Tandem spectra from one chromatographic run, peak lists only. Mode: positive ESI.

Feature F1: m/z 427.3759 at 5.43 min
Short (≤ 10 %): m/z 367.0560, 341.1203, 149.0146, 129.0686, 121.0995, 105.0285, 59.0665, 59.0585
Medium (10–40 %): m/z 410.4167, 410.3973, 410.3222, 390.9878, 383.1750, 315.2558, 297.2346, 139.1147, 88.1115
Tall (> 40 %): m/z 427.3708, 185.1162

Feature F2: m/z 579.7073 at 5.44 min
Short (≤ 10 %): m/z 519.3314, 475.3585, 302.1435, 88.1138
Medium (10–40 %): m/z 579.7123
Tall (> 40 %): m/z 301.1410

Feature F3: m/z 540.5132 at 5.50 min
Short (≤ 10 %): m/z 523.4321, 523.4023, 523.3697, 467.3538, 463.3879, 327.2052, 264.2641, 261.1028, 253.1193, 253.1000, 253.0400, 252.1337, 252.1142, 251.0893, 211.0879, 209.1193, 193.0950, 191.1134, 165.0976, 88.1131
Medium (10–40 %): m/z 59.0631
Tall (> 40 %): m/z 540.5145

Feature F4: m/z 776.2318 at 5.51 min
Short (≤ 10 %): m/z 773.7449, 725.1583, 519.1385, 415.0346, 389.1106, 297.0822, 267.0011, 223.0619, 221.0832, 207.0317, 147.0659
Medium (10–40 %): m/z 741.1943, 503.1068, 445.1188, 429.0877, 371.1002, 355.0684, 341.0175, 281.0493
Tall (> 40 %): m/z 776.2310

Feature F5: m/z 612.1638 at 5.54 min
Short (≤ 10 %): m/z 577.2294, 357.0801, 297.0700
Medium (10–40 %): m/z 371.0912, 297.0882, 223.0657, 207.0304
Tall (> 40 %): m/z 595.1389, 355.0710, 281.0497

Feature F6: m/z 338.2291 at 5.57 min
Short (≤ 10 %): m/z 303.1938, 296.3199, 279.1607, 268.2661, 219.2195, 198.1882, 149.1299, 149.0228, 135.1141, 123.1172, 121.1035, 111.0824, 95.0826, 81.0698, 69.0709, 57.0725
Medium (10–40 %): m/z 321.3150, 303.3056, 256.2649, 60.0823, 60.0658
Tall (> 40 %): m/z 59.0631

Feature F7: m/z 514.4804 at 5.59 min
Short (≤ 10 %): m/z 497.4161, 479.4170, 479.3660, 469.3846, 413.2366, 413.1735, 291.1569, 256.2561, 247.1484, 247.1339, 227.0876, 219.1761, 212.2310, 124.0794, 115.0386, 113.0613, 97.0666
Medium (10–40 %): m/z 497.3761, 413.2683, 328.2171
Tall (> 40 %): m/z 514.4786, 88.1129

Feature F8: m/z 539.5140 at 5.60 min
Short (≤ 10 %): m/z 522.4256, 522.4053, 521.4459, 495.3015, 481.2686, 479.3328, 479.2672, 452.4092, 261.1081, 252.1302, 251.0941, 206.1233, 191.1065, 189.0887, 182.1113, 105.0291
Medium (10–40 %): m/z 88.1140, 59.0634
Tall (> 40 %): m/z 539.5136

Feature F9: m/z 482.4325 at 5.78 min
Short (≤ 10 %): m/z 465.4007, 465.3792, 464.3752, 441.3382, 441.3125, 441.2916, 414.2712, 334.9731, 315.1559, 212.1280, 133.0874, 89.0599, 88.1152
Medium (10–40 %): m/z 59.0627
Tall (> 40 %): m/z 482.4291

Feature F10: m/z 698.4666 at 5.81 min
Short (≤ 10 %): m/z 681.5308, 681.4941, 625.3892, 611.3769, 611.3591, 529.4049, 529.3876, 413.3291, 413.3128, 395.3163, 267.2619, 119.0848, 88.1140
Medium (10–40 %): m/z 681.4573, 547.4030
Tall (> 40 %): m/z 698.4698

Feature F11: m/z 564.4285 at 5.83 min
Short (≤ 10 %): m/z 547.3172, 399.3318, 379.2144, 286.1774, 211.0248, 133.0804, 102.9865
Medium (10–40 %): m/z 361.2027, 289.1826, 193.0174, 120.9954
Tall (> 40 %): m/z 564.4253, 547.3962

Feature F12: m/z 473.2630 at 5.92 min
Short (≤ 10 %): m/z 456.4193, 456.4012, 454.8661, 438.2774, 429.0046, 414.2990, 414.2811, 414.2602, 413.0480, 410.8737, 368.9243, 301.1435, 195.0652, 195.0526, 102.1300, 59.0631
Medium (10–40 %): m/z 413.2676
Tall (> 40 %): m/z 473.2633

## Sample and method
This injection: run type: standard; method: positive mode QTOF; material: lipid standards
Project: Metabolomics Workbench ST000680 - GNPS - Functional genomics study on Non Alcoholic fatty liver disease (NAFLD) - part III
Keywords: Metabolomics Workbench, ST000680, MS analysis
